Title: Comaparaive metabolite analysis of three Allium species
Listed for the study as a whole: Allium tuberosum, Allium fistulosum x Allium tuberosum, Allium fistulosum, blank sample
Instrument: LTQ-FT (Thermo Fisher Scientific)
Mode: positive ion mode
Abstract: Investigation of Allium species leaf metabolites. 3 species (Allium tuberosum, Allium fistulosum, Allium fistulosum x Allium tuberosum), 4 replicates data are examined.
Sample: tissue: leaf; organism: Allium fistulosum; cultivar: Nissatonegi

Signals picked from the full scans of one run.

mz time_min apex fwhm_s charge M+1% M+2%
266.233 44.68 2.4e4 73 - - -
686.191 44.68 1.3e4 15 - - -
541.282 44.71 4.3e4 184 - - -
378.029 44.71 2.8e4 54 - - -
280.248 44.71 1.8e4 74 - - -
539.626 44.71 1.7e4 23 - - -
378.040 44.74 4.6e4 51 - - -
1124.650 44.74 2.7e4 85 - - -
470.357 44.74 2.1e4 36 - - -
359.751 44.74 1.8e4 42 - - -
297.082 44.74 1.3e4 13 - - -
376.032 44.77 4.2e4 25 - - -
309.998 44.77 3.6e4 69 - - -
539.152 44.77 2.5e4 19 - - -
521.137 44.77 2.3e4 79 - - -
390.106 44.77 2.0e4 17 - - -
718.467 44.80 2.1e4 11 - - -
591.490 44.80 1.7e4 13 - - -
464.125 44.84 1.9e4 19 - - -
1139.618 44.84 1.6e4 90 - - -
333.014 44.87 8.4e4 15 - - -
480.158 44.87 6.7e4 128 - - -
509.288 44.87 4.0e4 21 - - -
610.296 44.87 3.7e4 76 - - -
335.010 44.90 1.9e4 17 - - -
269.810 44.90 1.6e4 11 - - -
391.285 44.90 1.6e4 26 - - -
224.012 44.90 1.5e4 19 - - -
465.122 44.90 1.3e4 13 - - -
634.409 44.93 6.0e4 13 - - -
249.206 44.93 3.4e4 149 - - -
541.276 44.93 2.6e4 19 - - -
609.320 44.93 1.2e4 29 - - -
941.290 44.96 2.3e4 30 - - -
810.380 44.99 3.0e4 53 - - -
959.653 44.99 2.2e4 46 - - -
520.138 44.99 2.1e4 38 - - -
380.026 44.99 1.6e4 50 - - -
592.492 44.99 1.6e4 17 - - -
686.188 44.99 1.3e4 9 - - -
941.623 45.06 4.9e4 70 1 57 -
811.406 45.06 4.7e4 27 - - -
780.572 45.09 2.2e4 65 - - -
815.216 45.09 1.2e4 23 - - -
943.069 45.12 2.3e4 31 - - -
280.249 45.12 2.0e4 23 - - -
555.183 45.12 1.8e4 53 - - -
810.437 45.15 3.4e4 59 - - -
378.028 45.15 3.3e4 31 - - -
540.940 45.15 2.1e4 46 - - -
464.124 45.15 2.0e4 21 - - -
485.768 45.15 1.9e4 57 - - -
380.028 45.15 1.8e4 19 - - -
297.137 45.15 1.6e4 25 - - -
915.567 45.15 1.2e4 23 - - -
779.568 45.18 5.8e4 72 - - -
1141.661 45.18 2.6e4 17 - - -
985.662 45.18 2.0e4 31 - - -
1139.656 45.22 8.5e4 127 - - -
617.515 45.22 6.0e4 76 - - -
754.540 45.22 2.2e4 17 - - -
607.266 45.22 1.3e4 16 - - -
629.203 45.22 1.3e4 23 - - -
380.048 45.25 3.1e4 12 - - -
311.995 45.25 1.7e4 15 - - -
463.115 45.25 1.5e4 25 - - -
1071.336 45.25 1.5e4 27 - - -
932.659 45.25 1.4e4 16 - - -
485.266 45.28 3.6e4 57 - - -
1267.719 45.28 2.7e4 19 - - -
753.524 45.28 2.1e4 19 - - -
376.032 45.31 4.4e4 21 - - -
958.650 45.31 3.3e4 78 - - -
618.519 45.31 2.7e4 68 - - -
1140.620 45.31 1.5e4 38 - - -
611.158 45.31 1.3e4 27 - - -
477.280 45.38 3.9e4 53 2 57 -
1268.221 45.38 3.1e4 51 - - -
583.416 45.41 7.8e4 12 1 45 -
618.430 45.41 6.6e4 13 - - -
1123.645 45.41 4.5e4 112 - - -
463.137 45.41 4.5e4 193 1 28 -
753.538 45.41 4.5e4 57 - - -
389.103 45.41 4.4e4 13 - - -
601.417 45.41 2.6e4 10 - - -
591.509 45.44 2.7e4 81 - - -
686.188 45.44 1.9e4 34 - - -
391.109 45.47 1.0e5 96 - - -
755.560 45.47 5.0e4 75 - - -
1268.722 45.47 4.2e4 15 - - -
378.029 45.47 3.6e4 21 - - -
942.569 45.47 2.4e4 27 - - -
593.507 45.47 2.4e4 55 - - -
933.637 45.51 9.3e4 68 - - -
1140.659 45.51 6.3e4 124 - - -
1125.688 45.51 4.7e4 104 - - -
934.580 45.51 2.1e4 21 2 89 -
555.167 45.51 1.3e4 28 - - -
916.610 45.54 1.0e5 74 1 35 -
812.420 45.54 1.9e4 21 - - -
810.955 45.54 1.7e4 21 - - -
754.574 45.54 1.5e4 51 - - -
915.543 45.54 1.3e4 9 - - -
818.415 45.54 1.2e4 13 - - -
932.611 45.57 3.1e4 44 - - -
371.102 45.57 2.8e4 123 - - -
754.541 45.57 2.6e4 43 - - -
447.251 45.57 1.8e4 15 - - -
573.489 45.57 1.4e4 15 - - -
617.503 45.57 1.2e4 25 - - -
591.490 45.60 4.7e4 23 1 48 -
934.640 45.60 3.6e4 72 - - -
538.141 45.60 1.9e4 44 - - -
946.650 45.60 1.8e4 42 - - -
591.520 45.60 1.7e4 51 - - -
915.632 45.60 1.4e4 36 - - -
613.175 45.60 1.2e4 19 - - -
463.125 45.63 6.3e4 36 1 28 21
484.767 45.63 2.4e4 72 - - -
554.168 45.63 2.3e4 32 - - -
1269.223 45.63 1.7e4 42 - - -
378.029 45.66 3.9e4 13 - - -
540.939 45.66 1.8e4 35 - - -
539.147 45.72 4.6e4 59 - - -
946.076 45.72 2.8e4 35 2 65 -
481.157 45.72 2.3e4 13 - - -
628.184 45.72 1.4e4 13 - - -
954.646 45.72 1.3e4 15 - - -
540.623 45.72 1.3e4 38 - - -
754.529 45.72 1.2e4 13 - - -
555.176 45.76 5.4e4 161 - - -
832.573 45.76 2.8e4 9 - - -
470.358 45.76 1.9e4 51 - - -
496.258 45.79 3.6e4 46 2 57 -
953.560 45.79 2.8e4 31 2 77 -
632.526 45.79 2.3e4 59 - - -
1279.215 45.82 4.9e4 81 - - -
376.031 45.82 4.8e4 28 - - -
488.774 45.82 3.0e4 9 - - -
333.014 45.85 2.9e4 13 - - -
382.030 45.88 3.6e4 171 - - -
378.024 45.88 1.4e4 37 - - -
960.579 45.91 2.7e4 33 - - -
937.490 45.91 1.8e4 26 - - -
376.032 45.97 5.2e4 20 - - -
1278.714 45.97 3.5e4 69 1 103 -
392.109 45.97 1.8e4 30 - - -
955.575 45.97 1.6e4 18 - - -
377.046 45.97 1.3e4 26 - - -
954.594 46.00 3.7e4 88 - - -
496.760 46.00 3.0e4 26 - - -
1008.650 46.00 2.8e4 90 - - -
939.576 46.00 2.6e4 60 - - -
938.551 46.00 2.4e4 24 1 59 -
965.056 46.03 7.5e4 46 2 76 -
463.125 46.03 6.3e4 16 - - -
666.436 46.03 3.1e4 11 - - -
613.516 46.03 1.9e4 31 - - -
236.184 46.06 9.7e4 20 - - -
964.054 46.06 4.1e4 67 - - -
959.575 46.06 4.1e4 86 - - -
954.647 46.06 1.9e4 22 - - -
631.192 46.06 1.7e4 15 - - -
488.264 46.06 1.7e4 27 - - -
610.297 46.09 2.6e4 15 - - -
957.629 46.09 1.8e4 44 - - -
667.164 46.09 1.6e4 60 - - -
775.589 46.09 1.6e4 33 - - -
775.507 46.12 7.7e4 24 - - -
1352.864 46.12 2.2e4 11 - - -
489.276 46.12 2.1e4 20 - - -
1133.711 46.12 2.1e4 29 - - -
465.135 46.12 1.6e4 81 - - -
757.512 46.12 1.4e4 7 - - -
674.425 46.12 1.4e4 11 - - -
615.502 46.12 1.3e4 24 - - -
376.023 46.12 1.2e4 29 - - -
964.554 46.15 7.7e4 69 - - -
614.508 46.15 3.2e4 51 - - -
853.145 46.15 2.9e4 16 - - -
937.639 46.15 2.8e4 58 1 61 -
686.189 46.15 2.4e4 26 - - -
1118.765 46.15 1.5e4 18 - - -
654.489 46.15 1.3e4 15 - - -
495.760 46.18 3.4e4 59 - - -
641.574 46.18 2.1e4 44 - - -
480.150 46.18 1.2e4 18 - - -
615.481 46.21 2.5e4 57 - - -
521.137 46.21 2.4e4 36 - - -
654.499 46.21 1.8e4 24 - - -
551.417 46.21 1.5e4 56 1 52 -
1132.784 46.21 1.3e4 29 - - -
391.109 46.24 1.0e5 15 - - -
779.543 46.24 7.6e4 360 - - -
742.197 46.24 1.9e4 67 - - -
485.012 46.24 1.5e4 15 - - -
613.504 46.27 5.6e4 73 - - -
1101.666 46.27 2.8e4 92 - - -
335.258 46.27 2.1e4 75 - - -
554.168 46.27 2.1e4 13 - - -
599.412 46.27 1.9e4 27 - - -
198.185 46.27 1.6e4 42 - - -
540.146 46.27 1.5e4 9 - - -
955.650 46.27 1.4e4 46 - - -
236.184 46.30 9.2e4 9 - - -
488.272 46.30 7.4e4 77 2 70 -
655.515 46.30 6.0e4 55 - - -
956.566 46.30 5.2e4 67 2 138 -
537.159 46.30 3.0e4 31 - - -
613.442 46.30 2.5e4 55 - - -
464.125 46.30 1.9e4 26 - - -
311.995 46.30 1.9e4 11 - - -
832.575 46.30 1.8e4 13 - - -
1433.356 46.30 1.3e4 20 - - -
1133.749 46.33 8.0e4 97 - - -
778.525 46.33 3.0e4 51 - - -
1280.218 46.33 2.5e4 36 - - -
1119.696 46.33 2.2e4 66 - - -
1425.866 46.33 1.4e4 15 - - -
389.119 46.37 4.2e4 7 - - -
1261.702 46.37 3.3e4 57 - - -
843.459 46.37 1.9e4 51 - - -
970.643 46.37 1.7e4 13 - - -
938.573 46.40 6.3e4 73 - - -
938.534 46.40 2.8e4 24 - - -
1314.626 46.40 2.4e4 16 - - -
1021.662 46.40 2.4e4 80 - - -
968.610 46.40 2.0e4 25 - - -
1099.646 46.40 1.6e4 40 - - -
376.051 46.40 1.4e4 16 - - -
775.555 46.43 1.0e5 77 - - -
609.293 46.43 9.7e4 16 - - -
757.528 46.43 5.4e4 66 1 54 -
595.474 46.43 5.2e4 55 - - -
940.602 46.43 3.6e4 66 - - -
595.463 46.43 1.8e4 40 - - -
628.185 46.43 1.8e4 36 - - -
609.313 46.43 1.5e4 70 - - -
939.625 46.43 1.4e4 55 - - -
810.875 46.43 1.2e4 33 - - -
380.028 46.46 3.5e4 66 - - -
1134.752 46.46 3.3e4 84 - - -
236.184 46.49 8.2e4 22 - - -
1262.707 46.49 2.5e4 53 - - -
551.426 46.52 8.3e4 66 1 51 -
775.468 46.52 2.4e4 51 - - -
1102.670 46.52 2.2e4 119 - - -
777.562 46.52 1.9e4 11 - - -
853.478 46.52 1.9e4 13 - - -
1100.652 46.52 1.7e4 25 - - -
852.810 46.52 1.6e4 42 - - -
537.142 46.55 5.0e4 153 - - -
776.512 46.55 4.0e4 55 - - -
1118.692 46.55 2.5e4 60 - - -
938.291 46.55 2.2e4 40 3 130 -
613.516 46.55 1.8e4 24 - - -
939.291 46.55 1.8e4 33 - - -
614.445 46.55 1.3e4 22 - - -
1007.647 46.58 4.4e4 93 - - -
811.405 46.58 2.6e4 18 - - -
596.477 46.58 2.1e4 15 - - -
674.442 46.61 9.2e4 13 1 35 -
1103.708 46.61 4.0e4 77 - - -
1132.707 46.61 2.1e4 99 - - -
779.528 46.61 1.7e4 18 - - -
391.102 46.61 1.4e4 18 - - -
537.168 46.61 1.3e4 35 - - -
938.552 46.64 2.6e4 13 - - -
496.258 46.67 2.6e4 26 2 81 -
949.080 46.67 2.1e4 13 - - -
540.605 46.67 2.1e4 66 - - -
601.427 46.70 8.2e4 13 1 49 -
565.406 46.70 5.0e4 13 - - -
583.406 46.70 2.1e4 11 - - -
539.156 46.70 1.9e4 18 - - -
618.431 46.73 2.8e4 13 - - -
954.646 46.73 1.7e4 27 - - -
488.774 46.76 4.7e4 35 2 39 -
853.478 46.76 1.7e4 16 - - -
938.529 46.76 1.2e4 22 - - -
463.126 46.79 7.6e4 68 - - -
376.032 46.79 5.5e4 15 - - -
378.029 46.79 4.5e4 16 - - -
519.132 46.79 1.6e4 134 - - -
311.995 46.79 1.6e4 26 - - -
464.120 46.82 1.4e4 46 - - -
308.001 46.85 4.9e4 147 - - -
1280.219 46.85 2.3e4 28 - - -
556.160 46.85 1.4e4 13 - - -
389.117 46.88 5.1e4 13 - - -
198.185 46.88 1.5e4 15 - - -
540.147 46.88 1.5e4 22 - - -
392.108 46.88 1.2e4 16 - - -
955.599 46.91 2.1e4 27 - - -
483.272 46.91 1.9e4 22 - - -
954.063 46.91 1.7e4 24 - - -
1312.630 46.91 1.5e4 33 - - -
539.140 46.91 1.5e4 31 - - -
253.086 46.94 1.9e4 15 - - -
371.102 46.97 3.3e4 49 - - -
938.552 46.97 1.7e4 13 - - -
1126.694 46.97 1.3e4 18 - - -
480.158 47.00 5.6e4 162 - - -
391.112 47.00 4.5e4 11 - - -
249.206 47.00 3.0e4 22 - - -
953.562 47.00 2.1e4 35 - - -
569.192 47.00 1.8e4 15 - - -
628.208 47.00 1.5e4 34 - - -
628.216 47.00 1.3e4 17 - - -
480.151 47.00 1.2e4 48 - - -
309.998 47.03 4.5e4 171 - - -
754.542 47.03 2.1e4 13 - - -
890.239 47.03 1.8e4 11 - - -
537.142 47.07 3.8e4 9 1 46 -
945.574 47.07 3.1e4 65 2 106 -
593.507 47.07 3.0e4 48 - - -
611.159 47.07 2.3e4 86 - - -
495.760 47.07 1.6e4 17 - - -
916.588 47.07 1.6e4 43 - - -
1123.722 47.07 1.5e4 17 - - -
591.490 47.10 5.0e4 52 - - -
537.166 47.10 1.3e4 37 - - -
916.570 47.10 1.3e4 18 - - -
266.233 47.13 2.1e4 57 - - -
925.274 47.13 1.8e4 11 - - -
1314.624 47.13 1.5e4 13 - - -
540.940 47.16 1.8e4 39 - - -
915.632 47.16 1.8e4 36 - - -
483.273 47.16 1.5e4 26 - - -
565.405 47.19 9.2e4 11 1 40 -
753.538 47.19 4.8e4 52 - - -
635.433 47.19 4.1e4 64 - - -
917.614 47.19 3.2e4 46 - - -
591.509 47.19 3.1e4 35 1 54 -
934.641 47.19 3.0e4 55 - - -
1267.721 47.19 2.8e4 30 - - -
592.493 47.19 2.6e4 43 - - -
946.650 47.19 2.2e4 57 - - -
634.409 47.19 2.1e4 11 - - -
484.768 47.19 1.6e4 30 - - -
940.601 47.19 1.5e4 9 - - -
705.212 47.19 1.4e4 28 - - -
632.527 47.22 2.9e4 48 1 47 -
565.397 47.22 1.6e4 11 - - -
946.578 47.25 2.2e4 30 - - -
377.046 47.25 1.4e4 43 - - -
916.610 47.28 9.5e4 50 - - -
537.142 47.28 4.7e4 28 - - -
308.001 47.28 3.7e4 17 - - -
554.169 47.28 3.1e4 15 - - -
364.987 47.28 2.8e4 30 - - -
1268.722 47.28 2.6e4 41 - - -
915.565 47.28 1.4e4 30 - - -
477.280 47.31 4.7e4 45 - - -
754.574 47.31 1.5e4 37 - - -
591.520 47.31 1.4e4 54 - - -
933.638 47.38 8.3e4 54 - - -
389.112 47.38 5.0e4 15 - - -
1268.221 47.38 3.1e4 39 - - -
932.610 47.38 2.3e4 41 - - -
934.581 47.38 2.2e4 21 2 89 -
985.662 47.38 2.2e4 55 - - -
662.441 47.41 3.5e4 15 - - -
704.489 47.41 2.5e4 13 - - -
540.605 47.41 2.4e4 39 3 67 -
932.659 47.41 1.5e4 22 - - -
477.782 47.44 2.3e4 32 - - -
947.655 47.44 1.6e4 13 - - -
595.156 47.44 1.5e4 8 - - -
778.558 47.44 1.5e4 22 - - -
556.161 47.44 1.3e4 26 - - -
865.270 47.50 1.3e4 42 - - -
298.274 47.53 7.4e4 13 - - -
1269.226 47.53 1.3e4 18 - - -
519.133 47.57 2.0e4 37 - - -
636.435 47.57 1.3e4 15 - - -
540.948 47.59 7.0e4 139 - - -
613.176 47.59 1.3e4 30 - - -
602.416 47.59 1.2e4 15 - - -
470.358 47.62 1.8e4 60 - - -
594.157 47.62 1.8e4 35 - - -
1118.692 47.62 1.2e4 13 - - -
810.875 47.65 1.9e4 43 2 77 -
636.425 47.65 1.8e4 15 - - -
236.185 47.68 9.9e4 7 - - -
389.112 47.68 3.5e4 44 - - -
280.249 47.68 2.6e4 68 - - -
915.583 47.68 1.3e4 11 - - -
702.200 47.72 1.7e4 36 - - -
810.453 47.72 1.5e4 53 - - -
469.355 47.75 5.4e4 13 - - -
816.216 47.75 1.4e4 9 - - -
810.884 47.78 1.9e4 14 2 80 -
556.183 47.78 1.7e4 16 - - -
943.631 47.78 1.4e4 26 - - -
779.231 47.78 1.2e4 12 - - -
810.341 47.84 1.5e4 50 - - -
601.448 47.84 1.3e4 17 - - -
617.422 47.86 4.9e4 80 - - -
540.940 47.86 2.3e4 54 - - -
